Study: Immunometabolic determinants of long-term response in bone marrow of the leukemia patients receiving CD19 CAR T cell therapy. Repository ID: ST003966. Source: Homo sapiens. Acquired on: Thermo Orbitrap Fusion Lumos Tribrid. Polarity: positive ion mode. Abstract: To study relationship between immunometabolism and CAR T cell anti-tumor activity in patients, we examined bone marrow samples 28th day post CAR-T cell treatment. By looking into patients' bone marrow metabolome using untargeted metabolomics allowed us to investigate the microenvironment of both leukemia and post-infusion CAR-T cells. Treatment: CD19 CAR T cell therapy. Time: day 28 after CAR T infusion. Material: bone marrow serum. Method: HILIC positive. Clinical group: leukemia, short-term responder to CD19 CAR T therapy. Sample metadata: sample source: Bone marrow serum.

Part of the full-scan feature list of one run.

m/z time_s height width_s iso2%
192.1020 370 2.4e5 4 -
80.0495 370 2.1e5 5 -
468.0471 371 1.4e6 2 -
287.1003 371 1.2e6 2 -
323.1714 371 9.8e5 2 -
412.0810 371 6.7e5 3 -
244.1545 371 6.7e5 3 -
488.1443 371 5.9e5 2 -
146.1176 371 5.3e5 8 -
88.0757 371 3.7e5 10 -
371.1382 371 3.7e5 3 -
474.0548 371 2.9e5 2 -
156.0111 371 2.2e5 2 -
190.0976 371 1.8e5 3 -
296.0702 371 1.8e5 3 -
132.1019 371 9.0e5 3 -
83.0604 371 7.8e5 6 -
134.1175 371 6.5e5 3 -
578.3379 371 6.4e5 4 -
118.1226 371 5.4e5 5 -
149.0961 371 3.3e5 29 -
444.3795 371 3.0e5 22 -
152.0473 371 2.4e5 21 -
156.9840 371 2.4e5 14 -
591.3175 371 2.1e5 2 -
113.0458 371 1.8e5 14 -
253.1046 371 1.8e5 15 -
285.0058 371 1.8e5 3 -
509.3345 372 7.2e5 3 -
266.1655 372 2.1e5 25 -
310.1651 372 4.9e5 3 -
534.3117 373 1.6e6 4 5
175.0578 373 2.2e5 5 -
101.0709 374 4.6e5 6 -
89.0345 374 3.4e5 5 -
100.1121 374 3.0e5 7 -
88.0505 374 2.6e5 8 -
267.1340 374 1.9e5 3 -
166.0862 374 4.8e5 4 -
200.9966 374 4.4e5 10 -
99.0665 374 2.1e5 4 -
542.1491 374 1.9e5 4 -
118.0862 375 1.4e6 9 -
299.1392 375 5.6e5 12 -
484.1161 375 3.6e5 4 -
518.2130 375 2.4e5 5 -
112.0505 375 2.1e5 4 -
134.1175 375 1.8e6 4 -
526.1540 375 1.4e6 3 -
181.0285 375 8.3e5 30 -
245.0996 375 4.1e5 3 -
223.1177 375 2.8e5 6 -
209.1172 375 2.1e5 4 -
140.0019 376 1.2e6 18 -
451.2148 376 3.8e5 3 -
268.0750 376 1.9e5 4 -
106.0862 377 1.6e6 2 -
89.0345 377 4.9e5 3 -
414.3002 377 4.5e5 7 -
429.2329 377 3.4e5 5 -
83.0603 377 8.6e5 7 -
85.0284 377 3.5e5 4 -
326.0871 377 2.0e5 4 -
245.0769 378 2.0e6 4 -
209.0557 378 8.8e5 4 -
385.2067 378 7.9e5 5 -
103.0865 378 5.4e5 2 -
289.0408 378 4.0e5 4 -
407.1886 378 3.7e5 7 -
115.0865 378 3.6e5 4 -
283.0326 378 3.4e5 3 -
155.0451 378 3.1e5 4 -
377.1664 378 3.0e5 44 -
116.0818 378 2.9e5 7 -
154.0862 378 2.1e5 14 -
130.0975 378 2.0e5 10 -
179.0452 378 1.8e5 3 -
105.0658 378 6.2e5 5 -
211.1441 378 4.1e5 15 -
291.2532 378 2.9e5 45 -
156.1131 378 2.3e5 22 -
103.0865 379 1.2e6 2 -
142.0862 379 1.0e6 4 -
466.3158 379 7.9e5 5 -
430.2950 379 6.8e5 5 -
488.2979 379 5.5e5 5 -
483.3425 379 3.6e5 5 -
97.0760 379 3.4e5 27 -
245.9826 379 3.1e5 5 -
87.0553 379 2.9e5 14 -
448.3056 379 2.9e5 5 -
484.1158 379 2.0e5 3 -
106.0862 379 2.2e6 11 -
412.2845 379 1.1e6 5 -
341.1805 379 1.1e6 5 -
362.0887 379 6.9e5 5 -
380.2558 379 6.2e5 4 -
89.0345 379 6.2e5 4 -
399.2506 379 5.1e5 44 -
88.0757 379 4.9e5 18 -
278.1387 379 4.8e5 44 -
363.1625 379 4.6e5 8 -
129.1022 379 4.1e5 4 -
139.1230 379 3.0e5 26 -
86.0600 379 3.0e5 6 -
294.1338 379 2.9e5 23 -
264.2686 379 2.8e5 3 -
144.0655 379 2.3e5 5 -
239.1490 380 3.7e5 44 -
297.1545 381 1.2e6 4 -
246.1085 381 1.2e6 4 -
256.1180 381 1.6e6 4 -
125.1073 381 1.0e6 16 -
83.0603 381 9.3e5 15 -
124.0869 381 7.9e5 3 -
319.1363 381 6.9e5 6 -
244.0792 381 5.1e5 7 -
114.0662 381 4.5e5 26 -
197.1284 381 4.3e5 17 -
266.1806 381 3.0e5 14 -
192.1019 381 2.1e5 4 -
268.0903 381 1.9e5 3 -
81.0447 382 5.1e5 36 -
206.1400 382 4.8e5 14 -
207.1240 382 3.9e5 14 -
89.0709 382 3.7e5 15 -
335.2793 382 2.2e5 26 -
165.1134 382 2.0e5 17 -
448.1966 382 3.0e5 3 -
225.1599 382 1.9e5 20 -
132.1019 383 1.7e6 4 -
378.2403 383 3.4e5 3 -
170.1175 384 5.5e5 3 -
89.0345 384 1.2e6 3 -
124.0869 384 6.8e5 4 -
191.0849 384 4.3e5 5 -
124.0757 384 3.4e5 5 -
217.1047 384 2.3e5 10 -
223.1694 384 2.0e5 4 -
140.0019 385 1.3e6 5 -
308.0767 385 1.1e6 4 -
257.2265 385 5.3e5 4 -
343.1136 386 8.9e5 4 -
142.0862 386 7.3e5 4 -
384.1401 386 5.1e5 5 -
152.0706 386 4.7e5 16 -
348.0690 386 4.3e5 5 -
216.1707 386 4.3e5 4 -
326.0873 386 3.2e5 4 -
364.0431 386 2.4e5 6 -
497.0514 387 4.2e5 4 60
370.1247 387 2.3e5 4 -
296.1495 387 1.6e6 3 -
104.0575 387 1.1e6 2 -
118.0649 387 8.8e5 4 -
119.0681 387 3.8e5 2 -
478.2069 387 2.4e5 2 -
492.1694 387 2.4e5 4 -
491.1658 387 2.2e5 4 -
321.0193 387 2.1e5 5 -
242.1000 388 9.9e5 2 -
220.1181 388 8.3e5 3 -
246.0907 388 3.7e5 4 -
104.0818 388 3.1e5 3 -
359.1247 388 1.8e5 10 -
200.1281 388 1.5e6 5 -
131.0490 388 4.5e5 2 -
101.0709 388 4.3e5 14 -
210.0502 388 3.6e5 7 -
274.1650 388 3.3e5 4 -
445.1774 388 1.9e5 21 -
408.1797 388 1.8e5 5 -
108.0524 389 6.7e5 3 -
211.0535 389 4.1e5 6 -
195.1127 389 2.4e5 4 -
369.1122 389 2.0e5 5 -
119.0685 389 1.8e6 5 10
110.0600 389 1.3e6 5 -
149.0597 389 8.4e5 3 -
131.0491 389 8.3e5 3 -
275.1102 389 7.8e5 6 -
276.1806 389 7.7e5 3 -
253.1283 389 7.0e5 4 -
270.1548 389 4.7e5 4 -
228.0198 389 4.1e5 20 -
370.1154 389 4.0e5 4 -
168.0863 389 3.3e5 4 -
388.0885 389 2.5e5 4 -
102.0463 389 2.5e5 5 -
308.2797 389 2.4e5 36 -
221.1115 389 2.1e5 5 -
282.0271 389 2.0e5 5 -
144.0808 390 1.4e6 3 -
221.0921 390 1.1e6 9 -
132.0525 390 9.4e5 4 -
150.0630 390 9.4e5 4 -
91.0542 390 8.8e5 5 -
170.0599 390 7.1e5 4 -
542.1493 390 6.9e5 8 -
107.0491 390 6.7e5 4 -
